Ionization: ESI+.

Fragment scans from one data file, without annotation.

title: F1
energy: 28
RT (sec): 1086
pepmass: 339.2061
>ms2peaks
91.054; 5%
115.054; 4%
117.070; 100%
221.132; 4%
238.158; 77%
280.169; 29%
339.205; 6%

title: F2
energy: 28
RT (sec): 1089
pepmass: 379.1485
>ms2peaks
74.096; 4%
120.080; 7%
164.107; 74%
206.117; 5%
278.099; 100%
320.110; 94%
379.147; 5%

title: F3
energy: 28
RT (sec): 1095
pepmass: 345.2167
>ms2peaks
74.096; 5%
95.085; 3%
133.064; 4%
181.133; 3%
184.133; 4%
209.128; 3%
227.138; 100%
345.216; 9%

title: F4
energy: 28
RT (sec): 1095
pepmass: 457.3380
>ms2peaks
74.096; 100%
197.128; 3%
215.138; 6%
325.211; 11%
384.248; 4%

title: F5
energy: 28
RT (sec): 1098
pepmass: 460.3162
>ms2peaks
74.096; 4%
91.054; 2%
105.033; 11%
193.101; 2%
197.128; 3%
205.101; 4%
219.116; 9%
221.096; 8%
228.174; 3%
246.185; 3%
306.180; 11%
307.188; 2%
322.175; 25%
325.158; 3%
442.306; 7%
460.316; 100%

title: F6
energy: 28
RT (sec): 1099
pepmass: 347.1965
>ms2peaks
56.049; 3%
95.085; 3%
181.133; 4%
184.133; 5%
209.128; 4%
227.138; 100%
347.195; 26%

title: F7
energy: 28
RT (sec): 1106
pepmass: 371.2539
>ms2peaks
73.047; 16%
74.096; 12%
197.128; 4%
209.128; 4%
268.978; 5%
285.009; 13%
307.237; 25%
335.232; 100%
353.243; 23%
355.069; 20%
371.253; 32%

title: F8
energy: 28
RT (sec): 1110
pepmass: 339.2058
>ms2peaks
74.096; 4%
75.026; 8%
91.054; 6%
115.054; 4%
117.070; 100%
197.128; 3%
221.132; 4%
238.158; 75%
280.169; 34%
298.056; 3%
339.205; 5%

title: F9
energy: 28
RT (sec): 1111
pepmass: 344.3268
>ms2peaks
74.096; 100%
212.200; 10%
271.237; 18%

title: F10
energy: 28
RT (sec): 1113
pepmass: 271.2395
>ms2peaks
55.054; 6%
60.044; 100%
67.054; 4%
69.070; 4%
81.070; 6%
83.085; 7%
95.085; 5%
97.101; 10%
109.101; 4%
123.117; 5%
179.117; 5%
197.128; 12%
212.036; 5%
212.200; 39%
215.139; 7%
253.190; 43%
253.215; 4%
271.237; 11%

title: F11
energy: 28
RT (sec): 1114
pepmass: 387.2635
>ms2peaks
74.096; 100%
109.101; 6%
117.070; 7%
129.070; 14%
135.080; 11%
145.064; 8%
179.117; 6%
197.128; 26%
209.117; 7%
225.123; 8%
351.168; 6%
369.053; 11%
369.180; 55%
387.260; 9%

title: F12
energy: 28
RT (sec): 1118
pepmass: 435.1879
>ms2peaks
74.096; 15%
197.128; 21%
227.138; 14%
251.138; 14%
279.169; 13%
322.142; 37%
376.153; 62%
384.953; 13%
394.113; 22%
400.984; 87%
402.963; 47%
417.015; 100%
418.994; 39%

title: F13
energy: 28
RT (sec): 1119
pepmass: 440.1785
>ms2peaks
74.096; 6%
180.138; 6%
196.144; 5%
197.128; 19%
240.170; 100%
268.165; 60%
311.166; 4%
399.146; 14%
422.236; 3%
440.178; 5%

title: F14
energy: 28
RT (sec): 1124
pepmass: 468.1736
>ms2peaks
180.138; 8%
196.144; 5%
197.128; 16%
240.170; 87%
268.165; 100%
468.173; 4%

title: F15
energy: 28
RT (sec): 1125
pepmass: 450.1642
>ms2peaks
180.138; 6%
197.128; 3%
268.165; 100%

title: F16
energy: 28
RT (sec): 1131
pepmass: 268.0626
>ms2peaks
70.958; 24%
72.937; 15%
90.948; 13%
95.085; 11%
111.984; 11%
113.963; 21%
116.963; 13%
122.989; 40%
130.979; 20%
136.061; 12%
140.999; 39%
180.138; 27%
183.046; 45%
196.144; 12%
197.128; 14%
201.057; 38%
222.120; 12%
224.073; 100%

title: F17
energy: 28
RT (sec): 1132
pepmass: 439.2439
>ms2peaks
74.096; 30%
105.070; 13%
133.101; 20%
197.128; 16%
207.112; 17%
225.123; 26%
227.138; 41%
255.133; 100%
393.238; 28%
403.222; 49%
421.232; 81%
439.243; 39%

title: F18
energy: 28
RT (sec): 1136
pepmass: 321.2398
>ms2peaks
74.096; 21%
95.085; 3%
105.070; 3%
109.101; 3%
119.085; 4%
121.101; 2%
147.116; 6%
165.110; 3%
197.128; 3%
203.179; 18%
225.060; 3%
233.151; 4%
262.216; 9%
275.163; 3%
279.103; 3%
303.158; 3%
303.195; 3%
321.239; 100%

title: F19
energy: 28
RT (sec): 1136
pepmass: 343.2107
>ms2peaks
67.054; 4%
74.096; 100%
75.026; 11%
81.070; 8%
91.054; 5%
93.070; 5%
95.085; 9%
97.064; 6%
109.101; 4%
197.128; 4%
223.169; 12%
251.200; 9%
270.206; 8%
297.133; 4%
325.200; 5%
325.236; 11%
325.291; 4%
343.210; 14%

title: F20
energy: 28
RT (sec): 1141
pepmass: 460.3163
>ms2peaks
197.128; 3%
228.174; 2%
246.185; 3%
304.165; 1%
306.181; 10%
307.189; 2%
320.196; 1%
322.176; 21%
442.306; 5%
460.316; 100%

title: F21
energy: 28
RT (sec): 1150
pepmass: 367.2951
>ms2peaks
60.044; 27%
74.096; 69%
95.085; 27%
135.117; 24%
149.132; 20%
175.148; 25%
227.138; 100%
231.210; 65%
273.090; 60%
290.247; 28%
303.158; 23%
308.258; 50%
311.163; 20%
321.169; 19%
326.965; 36%
344.976; 53%
349.164; 24%
367.295; 63%

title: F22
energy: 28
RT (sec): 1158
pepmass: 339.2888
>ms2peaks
55.054; 5%
67.054; 10%
69.070; 12%
75.026; 4%
79.054; 5%
81.070; 11%
83.085; 9%
93.070; 7%
95.085; 14%
97.101; 7%
107.085; 5%
109.101; 7%
121.101; 8%
135.116; 8%
149.132; 3%
157.064; 3%
197.128; 4%
339.289; 100%

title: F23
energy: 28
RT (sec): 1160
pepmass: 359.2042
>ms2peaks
74.096; 72%
75.100; 18%
117.070; 2%
121.958; 5%
133.064; 3%
197.128; 6%
226.216; 3%
227.138; 51%
227.219; 7%
285.253; 5%
286.256; 17%
313.198; 7%
321.041; 3%
341.017; 4%
341.185; 3%
359.203; 100%

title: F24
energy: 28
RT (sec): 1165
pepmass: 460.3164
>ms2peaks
110.060; 1%
197.128; 4%
228.174; 3%
246.185; 3%
306.181; 11%
307.188; 2%
319.188; 1%
320.196; 2%
322.175; 25%
442.306; 7%
460.316; 100%

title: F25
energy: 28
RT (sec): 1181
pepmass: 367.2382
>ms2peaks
60.044; 7%
74.096; 6%
91.054; 5%
106.065; 15%
115.054; 7%
117.070; 7%
126.022; 39%
136.112; 4%
145.101; 58%
148.075; 7%
179.117; 13%
193.101; 27%
197.128; 44%
225.123; 37%
308.200; 19%
322.142; 3%
350.137; 100%
367.238; 3%

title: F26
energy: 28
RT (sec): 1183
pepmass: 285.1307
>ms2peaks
60.044; 7%
67.054; 8%
69.070; 6%
75.026; 5%
81.070; 12%
83.085; 5%
93.070; 5%
95.085; 12%
107.085; 4%
109.101; 8%
121.101; 5%
135.117; 4%
222.221; 6%
250.151; 6%
250.216; 21%
268.226; 71%
268.978; 16%
285.130; 100%

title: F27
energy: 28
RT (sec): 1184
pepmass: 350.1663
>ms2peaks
95.085; 4%
108.011; 5%
109.101; 3%
126.022; 98%
134.096; 9%
136.112; 13%
179.118; 32%
197.128; 100%
207.113; 6%
225.123; 86%
322.143; 6%

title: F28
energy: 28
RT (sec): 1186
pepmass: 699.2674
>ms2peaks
126.022; 19%
179.117; 5%
197.128; 27%
225.123; 22%
350.137; 100%

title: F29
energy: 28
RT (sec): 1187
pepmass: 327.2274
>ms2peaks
67.054; 5%
74.096; 10%
75.026; 11%
95.085; 9%
98.984; 93%
109.101; 7%
143.070; 8%
156.102; 7%
174.992; 11%
179.117; 8%
197.128; 15%
235.132; 9%
250.999; 5%
253.143; 24%
281.138; 11%
291.206; 16%
309.216; 100%
327.227; 38%

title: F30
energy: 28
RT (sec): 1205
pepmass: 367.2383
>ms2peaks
60.044; 10%
91.054; 8%
106.065; 14%
115.054; 12%
117.070; 9%
120.080; 5%
126.022; 22%
145.101; 100%
148.075; 5%
171.116; 4%
179.117; 7%
193.101; 41%
197.128; 24%
204.138; 8%
225.123; 21%
308.200; 22%
350.137; 59%
367.238; 5%

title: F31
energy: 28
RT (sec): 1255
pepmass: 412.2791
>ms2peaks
74.096; 9%
87.044; 5%
109.101; 8%
152.107; 4%
179.117; 5%
197.128; 47%
209.128; 4%
215.139; 54%
227.138; 20%
239.175; 11%
292.226; 8%
335.232; 14%
340.162; 14%
353.243; 100%

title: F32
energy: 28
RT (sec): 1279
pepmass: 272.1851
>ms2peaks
57.070; 4%
95.085; 6%
109.101; 20%
111.080; 4%
125.096; 5%
135.080; 4%
137.096; 6%
139.075; 13%
149.132; 14%
151.148; 14%
167.143; 10%
191.143; 3%
193.158; 4%
195.137; 100%
255.158; 91%

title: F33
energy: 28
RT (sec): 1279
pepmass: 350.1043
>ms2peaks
74.096; 65%
75.026; 14%
95.085; 9%
126.022; 93%
136.112; 13%
179.117; 29%
197.128; 100%
207.112; 11%
217.122; 10%
221.098; 11%
225.123; 94%
234.020; 10%
235.132; 9%
249.044; 29%
262.125; 35%
306.114; 58%
322.142; 9%
350.104; 36%

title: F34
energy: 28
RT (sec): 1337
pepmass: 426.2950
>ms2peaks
73.028; 7%
74.096; 39%
109.101; 6%
149.044; 100%
167.055; 7%
197.128; 32%
215.138; 37%
227.138; 13%
243.101; 7%
246.156; 5%
285.242; 6%
314.187; 12%
349.248; 10%
367.258; 71%
370.249; 44%

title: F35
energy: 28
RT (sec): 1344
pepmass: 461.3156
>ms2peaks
74.096; 100%

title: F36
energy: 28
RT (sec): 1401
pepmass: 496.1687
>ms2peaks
180.138; 5%
184.073; 14%
185.076; 5%
186.077; 4%
240.170; 3%
268.165; 100%
461.950; 4%
463.930; 4%
